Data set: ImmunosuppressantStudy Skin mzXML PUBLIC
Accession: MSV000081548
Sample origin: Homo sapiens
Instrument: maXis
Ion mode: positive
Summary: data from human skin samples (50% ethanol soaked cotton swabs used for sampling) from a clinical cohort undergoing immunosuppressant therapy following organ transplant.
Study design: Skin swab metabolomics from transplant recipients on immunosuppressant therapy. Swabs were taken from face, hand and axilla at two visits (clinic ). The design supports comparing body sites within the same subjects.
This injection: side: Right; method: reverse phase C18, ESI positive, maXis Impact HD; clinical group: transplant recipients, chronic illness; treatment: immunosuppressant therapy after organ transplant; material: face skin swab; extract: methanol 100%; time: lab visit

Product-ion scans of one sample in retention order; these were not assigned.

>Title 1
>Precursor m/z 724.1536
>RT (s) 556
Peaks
311.2948/999; 309.2789/891; 312.2982/255; 310.2821/192; 377.2152/89; 325.2748/86; 133.0860/63; 437.2325/53; 89.0593/50; 177.1119/42

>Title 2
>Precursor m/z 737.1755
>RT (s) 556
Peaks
255.2328/999; 227.2015/938; 256.2358/145; 228.2042/134; 311.2946/49; 309.2790/41

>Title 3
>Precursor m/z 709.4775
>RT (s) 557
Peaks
311.2944/999; 309.2791/756; 312.2990/191; 310.2827/183; 325.2728/98; 265.2515/57; 227.2012/52; 313.2994/51; 177.1109/50; 135.1161/41

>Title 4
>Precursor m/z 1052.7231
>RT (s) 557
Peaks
311.2945/999; 309.2794/733; 312.2977/256; 310.2836/145; 1052.7191/143; 325.2736/101; 133.0866/72; 177.1117/64; 1050.2373/52; 335.2941/38

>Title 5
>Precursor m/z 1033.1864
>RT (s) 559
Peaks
311.2952/999; 309.2786/687; 1033.1876/639; 312.2988/295; 310.2828/217; 1030.7072/156; 325.2731/100; 1030.2084/88; 1031.2089/68; 377.2172/61

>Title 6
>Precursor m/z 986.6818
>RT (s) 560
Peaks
311.2949/999; 309.2793/712; 312.2979/212; 310.2826/165; 325.2729/98; 986.6826/96; 133.0857/56; 177.1128/39; 313.3011/31; 265.2519/30

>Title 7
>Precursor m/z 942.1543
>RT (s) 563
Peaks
311.2951/999; 309.2793/750; 312.2982/258; 310.2830/164; 325.2726/116; 942.1506/100; 133.0864/52; 313.3016/40; 353.3023/38; 265.2516/37

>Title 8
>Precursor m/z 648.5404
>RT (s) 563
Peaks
255.2320/999; 227.2012/995; 283.2637/178; 199.1700/159; 256.2359/155; 228.2047/130; 311.2946/56; 646.4832/42; 171.1385/34

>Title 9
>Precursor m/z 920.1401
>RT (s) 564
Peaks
311.2949/999; 309.2792/742; 312.2982/235; 310.2823/163; 325.2746/94; 920.1381/77; 133.0855/66; 177.1123/32

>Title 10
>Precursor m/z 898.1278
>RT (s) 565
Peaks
311.2953/999; 309.2792/744; 312.2988/236; 310.2825/125; 325.2734/91; 898.1262/60; 133.0859/55; 177.1131/45; 895.6497/38; 265.2517/31

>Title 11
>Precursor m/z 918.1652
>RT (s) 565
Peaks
311.2951/999; 309.2793/813; 312.2986/250; 310.2825/166; 325.2755/99; 133.0868/58; 177.1122/43; 377.2152/40; 915.6726/40; 327.2902/33

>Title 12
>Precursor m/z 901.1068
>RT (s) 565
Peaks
311.2948/999; 901.1077/935; 309.2794/777; 312.2975/356; 310.2821/247; 898.6254/220; 899.6033/147; 898.1285/79; 325.2759/59; 265.2506/48
